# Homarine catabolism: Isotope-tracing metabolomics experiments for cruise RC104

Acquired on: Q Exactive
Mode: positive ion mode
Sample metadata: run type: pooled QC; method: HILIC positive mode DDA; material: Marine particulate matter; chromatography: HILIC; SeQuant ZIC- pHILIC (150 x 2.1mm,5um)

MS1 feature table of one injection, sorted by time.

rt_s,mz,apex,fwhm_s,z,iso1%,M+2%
744,317.083,3.2e4,12,-,-,-
744,292.063,2.8e4,19,-,-,-
744,308.116,2.4e4,16,-,-,-
744,339.065,2.1e4,12,-,-,-
744,333.060,2.0e4,13,-,-,-
744,232.004,1.7e4,20,-,-,-
744,238.045,1.5e4,16,-,-,-
744,352.030,1.4e4,17,-,-,-
744,106.069,1.4e4,17,-,-,-
744,275.072,1.4e4,12,-,-,-
744,165.051,1.3e4,43,-,-,-
744,295.037,1.2e4,17,-,-,-
744,134.057,1.2e4,13,-,-,-
744,324.018,9.7e3,16,-,-,-
744,285.144,9.7e3,20,-,-,-
744,373.004,9.6e3,19,-,-,-
744,119.040,8.8e3,17,-,-,-
744,247.982,8.5e3,13,-,-,-
744,234.077,8.4e3,13,-,-,-
744,198.053,8.0e3,10,-,-,-
744,217.060,7.5e3,10,-,-,-
744,142.123,6.9e3,16,-,-,-
746,152.074,5.1e4,17,-,-,-
746,261.108,5.1e4,17,-,-,-
746,152.068,5.0e4,17,-,-,-
746,131.047,4.8e4,17,1,15,-
746,308.040,4.1e4,19,-,-,-
746,268.060,3.9e4,17,-,-,-
746,189.207,1.3e4,27,-,-,-
746,135.060,1.3e4,14,-,-,-
746,355.043,1.2e4,10,-,-,-
746,87.049,1.1e4,14,-,-,-
746,85.029,9.7e3,19,-,-,-
746,257.100,8.1e3,12,-,-,-
746,238.032,8.1e3,16,-,-,-
746,212.054,6.7e3,7,-,-,-
747,85.042,2.6e4,19,-,-,-
747,167.050,1.7e4,177,-,-,-
747,117.066,1.4e4,31,-,-,-
747,107.066,1.3e4,16,-,-,-
747,142.086,8.3e3,16,-,-,-
747,310.038,7.5e3,16,-,-,-
747,201.207,7.1e3,13,-,-,-
748,131.118,2.5e4,203,-,-,-
748,291.029,1.8e4,21,-,-,-
748,253.083,1.2e4,19,-,-,-
748,132.057,1.1e4,13,-,-,-
748,409.110,1.1e4,14,-,-,-
748,131.034,1.1e4,16,-,-,-
748,134.097,8.3e3,59,-,-,-
748,220.082,6.6e3,27,-,-,-
750,86.097,2.2e4,39,-,-,-
750,145.986,8.0e3,11,-,-,-
750,212.060,7.7e3,14,-,-,-
750,208.170,7.3e3,11,-,-,-
751,307.006,2.6e4,21,-,-,-
751,246.156,2.2e4,23,-,-,-
751,527.158,1.3e4,23,-,-,-
751,198.128,9.3e3,265,-,-,-
751,340.982,9.2e3,19,-,-,-
751,133.097,8.9e3,187,-,-,-
751,366.031,7.1e3,10,-,-,-
753,522.203,3.5e4,31,1,24,-
753,382.065,3.0e4,17,-,-,-
753,538.198,1.5e4,17,-,-,-
753,113.071,1.2e4,20,-,-,-
753,125.000,1.1e4,14,-,-,-
754,143.011,6.7e4,195,-,-,-
754,162.076,5.5e4,18,-,-,-
754,167.047,3.6e4,199,-,-,-
754,219.098,1.3e4,18,-,-,-
754,185.070,1.3e4,14,-,-,-
754,206.078,9.1e3,19,-,-,-
754,325.004,7.6e3,16,-,-,-
754,276.167,6.9e3,8,-,-,-
754,82.053,6.6e3,29,-,-,-
755,159.077,6.5e4,17,-,-,-
755,206.055,1.8e4,14,-,-,-
755,144.066,1.7e4,18,-,-,-
755,281.057,1.3e4,19,-,-,-
755,236.113,8.9e3,21,-,-,-
755,228.232,8.5e3,17,-,-,-
755,200.007,8.3e3,10,-,-,-
755,117.139,8.2e3,118,-,-,-
755,253.086,7.9e3,17,-,-,-
755,210.058,7.0e3,26,-,-,-
757,398.043,2.2e4,14,-,-,-
757,341.039,1.5e4,16,-,-,-
757,355.011,1.3e4,16,-,-,-
757,120.102,1.2e4,29,-,-,-
757,156.150,1.1e4,174,-,-,-
757,98.061,9.6e3,18,-,-,-
757,204.087,8.3e3,23,-,-,-
757,165.147,8.3e3,23,-,-,-
757,357.008,7.8e3,13,-,-,-
758,265.080,2.6e4,17,-,-,-
758,341.051,1.8e4,18,-,-,-
758,363.020,1.2e4,16,-,-,-
758,111.541,7.1e3,22,-,-,-
760,684.256,2.0e4,30,-,-,-
760,700.251,9.5e3,13,-,-,-
760,321.901,7.2e3,20,-,-,-
761,104.037,8.4e3,87,-,-,-
763,197.041,2.6e4,19,-,-,-
763,118.035,2.0e4,133,-,-,-
763,219.023,1.9e4,20,-,-,-
763,277.013,1.1e4,20,-,-,-
763,245.113,1.0e4,29,-,-,-
763,219.047,8.6e3,31,-,-,-
764,238.067,2.3e4,19,-,-,-
764,213.018,1.4e4,16,-,-,-
764,177.051,8.0e3,16,-,-,-
764,206.102,6.5e3,13,-,-,-
765,88.040,2.4e4,20,-,-,-
765,254.045,2.1e4,20,-,-,-
765,235.000,1.2e4,20,-,-,-
765,254.999,7.1e3,17,-,-,-
767,74.024,1.1e4,15,-,-,-
767,251.994,1.1e4,23,-,-,-
767,271.008,9.4e3,45,-,-,-
768,140.011,2.7e4,20,-,-,-
768,141.006,2.2e4,18,-,-,-
768,294.025,1.3e4,19,-,-,-
768,292.991,1.1e4,17,-,-,-
768,205.118,1.0e4,30,-,-,-
768,146.092,8.4e3,32,-,-,-
768,278.047,7.6e3,13,-,-,-
768,200.007,7.3e3,7,-,-,-
770,195.003,1.6e4,13,-,-,-
770,236.017,1.6e4,19,-,-,-
770,190.048,1.1e4,17,-,-,-
770,257.999,1.1e4,20,-,-,-
770,293.021,9.4e3,19,-,-,-
770,361.153,7.4e3,13,-,-,-
770,168.025,6.9e3,44,-,-,-
771,201.035,2.4e4,20,-,-,-
771,95.546,7.4e3,43,-,-,-
771,166.980,7.2e3,18,-,-,-
771,145.985,7.1e3,18,-,-,-
771,275.135,6.9e3,13,-,-,-
773,95.050,3.8e4,9,-,-,-
773,161.128,2.0e4,25,-,-,-
773,215.089,1.7e4,79,-,-,-
774,277.043,1.5e4,20,-,-,-
774,325.043,1.4e4,21,-,-,-
774,223.056,9.2e3,15,-,-,-
774,133.063,8.7e3,81,-,-,-
774,247.129,8.4e3,10,-,-,-
774,184.003,6.5e3,9,-,-,-
776,276.119,6.8e3,15,-,-,-
777,439.142,1.7e4,15,-,-,-
777,846.308,1.2e4,25,-,-,-
777,115.964,8.4e3,71,-,-,-
777,168.029,8.3e3,19,-,-,-
777,122.970,7.8e3,35,-,-,-
777,112.087,7.7e3,10,-,-,-
777,355.368,7.5e3,7,-,-,-
777,608.089,7.2e3,12,-,-,-
779,76.076,1.7e4,84,-,-,-
779,439.130,1.1e4,10,-,-,-
779,437.997,9.9e3,117,-,-,-
779,450.907,8.8e3,7,-,-,-
779,163.075,8.6e3,16,-,-,-
779,392.287,7.1e3,25,-,-,-
779,200.008,6.9e3,25,-,-,-
779,455.107,6.8e3,12,-,-,-
780,462.218,1.6e4,15,-,-,-
780,417.160,1.3e4,12,-,-,-
780,260.053,8.7e3,16,-,-,-
780,330.975,6.9e3,39,-,-,-
781,106.053,9.2e3,7,-,-,-
781,117.103,7.9e3,52,-,-,-
781,153.051,7.3e3,9,-,-,-
781,263.910,6.8e3,9,-,-,-
781,277.103,6.6e3,7,-,-,-
783,324.124,6.6e3,15,-,-,-
783,112.076,6.6e3,16,-,-,-
784,141.006,1.6e4,18,-,-,-
784,198.012,9.6e3,25,-,-,-
786,401.061,1.8e4,15,-,-,-
786,340.267,1.6e4,164,-,-,-
786,167.013,8.6e3,106,-,-,-
786,270.011,7.1e3,12,-,-,-
786,171.186,7.1e3,49,-,-,-
787,170.012,3.8e4,18,-,-,-
787,95.050,3.7e4,12,-,-,-
787,124.006,1.1e4,21,-,-,-
787,274.034,9.0e3,12,-,-,-
787,261.143,8.2e3,50,-,-,-
787,86.080,7.0e3,73,-,-,-
789,303.903,1.1e4,25,-,-,-
789,230.248,6.9e3,39,-,-,-
789,319.114,6.8e3,10,-,-,-
790,284.988,4.1e4,121,-,-,-
790,277.139,2.2e4,16,-,-,-
790,180.109,1.3e4,184,-,-,-
790,201.001,1.2e4,107,-,-,-
790,147.008,8.5e3,180,-,-,-
790,375.116,7.7e3,31,-,-,-
790,303.959,7.7e3,35,-,-,-
790,142.123,7.4e3,13,-,-,-
792,390.940,1.4e4,19,-,-,-
792,273.254,9.4e3,136,-,-,-
792,209.052,7.9e3,37,-,-,-
793,338.090,1.2e4,15,-,-,-
793,140.082,8.8e3,54,-,-,-
793,248.961,8.2e3,88,-,-,-
793,89.060,6.9e3,25,-,-,-
793,317.929,6.7e3,41,-,-,-
795,163.033,3.9e4,106,-,-,-
795,237.987,3.8e4,109,-,-,-
795,232.093,1.1e4,18,-,-,-
795,440.116,8.7e3,18,-,-,-
795,199.169,7.6e3,57,-,-,-
795,348.948,7.2e3,26,-,-,-
795,140.017,6.7e3,54,-,-,-
795,112.087,6.6e3,23,-,-,-
796,307.956,8.0e3,46,-,-,-
796,116.127,7.8e3,186,-,-,-
798,233.980,2.6e4,110,-,-,-
798,157.979,2.6e4,126,-,-,-
798,336.326,6.7e3,29,-,-,-
799,122.970,7.2e3,28,-,-,-
801,303.177,6.0e4,17,-,-,-
801,143.055,1.3e4,194,-,-,-
801,384.403,7.3e3,61,-,-,-
801,423.881,7.0e3,13,-,-,-
802,95.049,3.9e4,6,-,-,-
802,308.116,1.9e4,16,-,-,-
802,123.032,1.5e4,13,-,-,-
802,347.167,1.3e4,15,-,-,-
802,467.871,1.0e4,67,-,-,-
802,240.142,8.8e3,44,-,-,-
802,164.053,7.2e3,13,-,-,-
802,89.080,6.5e3,26,-,-,-
804,142.026,3.3e4,20,-,-,-
804,275.171,2.8e4,19,-,-,-
804,141.006,1.8e4,30,-,-,-
804,215.146,1.3e4,47,-,-,-
804,139.007,1.0e4,13,-,-,-
804,145.986,8.3e3,12,-,-,-
804,82.053,7.1e3,13,-,-,-
805,95.050,4.3e4,10,-,-,-
805,204.901,8.9e3,110,-,-,-
805,137.046,8.3e3,22,-,-,-
805,269.974,7.0e3,78,-,-,-
806,324.059,9.0e3,19,-,-,-
808,335.074,4.1e4,15,-,-,-
808,238.988,1.6e4,99,-,-,-
808,232.140,7.5e3,13,-,-,-
808,229.199,7.0e3,38,-,-,-
808,115.060,6.7e3,17,-,-,-
808,99.971,6.6e3,12,-,-,-
809,305.145,9.3e3,14,-,-,-
809,214.070,7.7e3,12,-,-,-
811,261.156,4.5e4,17,-,-,-
811,361.919,1.2e4,106,-,-,-
811,270.011,7.7e3,69,-,-,-
811,92.071,7.4e3,28,-,-,-
812,123.049,2.3e4,33,-,-,-
812,112.051,1.8e4,26,-,-,-
812,142.014,8.2e3,6,-,-,-
812,330.975,7.1e3,17,-,-,-
814,143.030,1.6e4,95,-,-,-
814,223.050,1.1e4,153,-,-,-
814,214.109,9.8e3,29,-,-,-
814,414.980,8.1e3,88,-,-,-
814,142.004,7.2e3,20,-,-,-
814,193.134,6.4e3,7,-,-,-
815,98.995,3.2e4,194,-,-,-
815,126.032,1.0e4,44,-,-,-
815,311.966,9.4e3,110,-,-,-
817,187.144,1.2e4,19,-,-,-
817,104.908,9.8e3,52,-,-,-
817,122.970,9.2e3,20,-,-,-
817,241.962,6.9e3,57,-,-,-
818,240.998,4.3e4,185,1,14,-
818,327.944,1.1e4,101,-,-,-
818,154.005,9.9e3,50,-,-,-
818,263.910,6.9e3,38,-,-,-
819,208.170,7.5e3,36,-,-,-
819,319.937,7.2e3,35,-,-,-
821,280.116,3.2e4,17,2,25,-
821,188.923,1.6e4,103,-,-,-
822,383.400,2.5e4,195,-,-,-
822,201.039,1.8e4,87,-,-,-
822,522.203,1.3e4,25,-,-,-
822,95.546,9.9e3,76,-,-,-
822,150.027,7.5e3,11,-,-,-
824,101.985,3.7e4,194,-,-,-
824,304.161,8.9e3,19,-,-,-
824,245.969,7.3e3,46,-,-,-
825,138.055,5.5e4,7,-,-,-
825,252.144,2.8e4,6,-,-,-
825,158.981,9.1e3,10,-,-,-
825,214.974,8.7e3,100,-,-,-
825,78.956,7.7e3,25,-,-,-
825,209.052,7.5e3,29,-,-,-
825,115.060,7.1e3,22,-,-,-
827,178.903,8.0e3,91,-,-,-
827,289.958,7.6e3,71,-,-,-
827,202.918,7.6e3,52,-,-,-
827,200.007,7.3e3,11,-,-,-
827,99.971,7.2e3,7,-,-,-
828,173.992,3.0e4,110,-,-,-
828,123.007,2.3e4,120,-,-,-
828,123.032,1.6e4,27,-,-,-
828,139.007,1.1e4,30,-,-,-
828,140.017,7.8e3,25,-,-,-
828,83.056,7.7e3,51,-,-,-
828,97.986,7.2e3,46,-,-,-
828,348.947,6.9e3,12,-,-,-
829,158.015,1.8e4,106,-,-,-
829,396.395,1.1e4,95,-,-,-
829,214.070,1.0e4,22,-,-,-
829,118.123,9.0e3,134,-,-,-
829,517.891,7.8e3,103,-,-,-
829,225.984,7.2e3,43,-,-,-
829,74.093,6.9e3,51,-,-,-
831,256.976,1.7e4,114,-,-,-
831,321.901,1.1e4,75,-,-,-
831,409.984,7.9e3,63,-,-,-
833,303.959,8.9e3,55,-,-,-
833,384.403,8.4e3,46,-,-,-
833,249.958,8.1e3,93,-,-,-
833,355.368,7.3e3,36,-,-,-
833,409.880,7.1e3,75,-,-,-
833,243.207,7.0e3,54,-,-,-
833,230.248,6.6e3,27,-,-,-
833,323.934,6.5e3,14,-,-,-
834,300.966,1.8e4,104,-,-,-
834,170.925,1.0e4,76,-,-,-
834,83.066,9.7e3,45,-,-,-
834,89.080,7.3e3,32,-,-,-
834,240.965,6.9e3,40,-,-,-
835,244.935,1.1e4,39,-,-,-
835,114.956,1.1e4,74,-,-,-
835,254.999,8.1e3,85,-,-,-
835,63.064,8.0e3,66,-,-,-
837,247.960,5.3e4,110,-,-,-
837,186.944,2.6e4,99,-,-,-
837,219.989,1.9e4,109,-,-,-
837,206.934,1.8e4,90,-,-,-
837,283.954,1.5e4,78,-,-,-
837,406.917,1.3e4,84,-,-,-
837,222.953,1.0e4,94,-,-,-
837,225.029,6.6e3,19,-,-,-
838,199.041,5.2e4,104,-,-,-
838,362.927,1.9e4,91,-,-,-
838,255.962,1.3e4,94,-,-,-
838,450.907,9.8e3,76,-,-,-
838,184.057,9.3e3,69,-,-,-
838,134.045,7.5e3,10,-,-,-
838,220.990,7.2e3,31,-,-,-
838,140.082,7.1e3,60,-,-,-
840,311.955,6.6e3,16,-,-,-
841,273.940,1.2e4,81,-,-,-
841,142.014,7.2e3,23,-,-,-
843,120.972,5.5e4,113,-,-,-
843,130.933,5.0e4,114,-,-,-
843,229.950,2.2e4,103,-,-,-
843,144.927,8.8e3,66,-,-,-
843,122.970,6.7e3,8,-,-,-
843,224.987,6.6e3,28,-,-,-
844,95.050,4.4e4,19,-,-,-
844,261.946,2.6e4,102,-,-,-
844,223.987,1.9e4,110,-,-,-
846,239.964,3.7e4,111,-,-,-
846,198.012,1.4e4,46,-,-,-
846,453.974,1.3e4,114,-,-,-
846,345.942,1.2e4,100,-,-,-
846,88.087,6.7e3,66,-,-,-
847,96.958,5.0e4,114,-,-,-
847,220.920,3.2e4,93,-,-,-
847,102.022,2.0e4,174,-,-,-
847,101.026,1.8e4,192,-,-,-
847,389.905,1.0e4,56,-,-,-
847,364.065,9.3e3,11,-,-,-
847,273.127,7.0e3,20,-,-,-
848,162.929,4.0e4,99,-,-,-
848,352.259,1.0e4,84,-,-,-
848,222.024,9.5e3,82,-,-,-
848,252.931,9.3e3,36,-,-,-
848,236.953,8.7e3,82,-,-,-
848,317.929,8.6e3,30,-,-,-
848,221.987,7.3e3,24,-,-,-
848,263.910,6.9e3,24,-,-,-
848,243.026,6.7e3,16,-,-,-
850,132.966,9.2e3,110,-,-,-
850,178.123,8.7e3,60,-,-,-
850,286.985,7.4e3,17,-,-,-
850,164.981,6.8e3,15,-,-,-
851,253.965,4.1e4,109,-,-,-
851,221.023,3.0e4,106,-,-,-
851,512.895,1.5e4,104,-,-,-
851,212.938,1.2e4,106,-,-,-
851,225.016,1.1e4,15,-,-,-
851,127.087,8.6e3,49,-,-,-
851,283.019,7.6e3,14,-,-,-
851,142.086,7.1e3,18,-,-,-
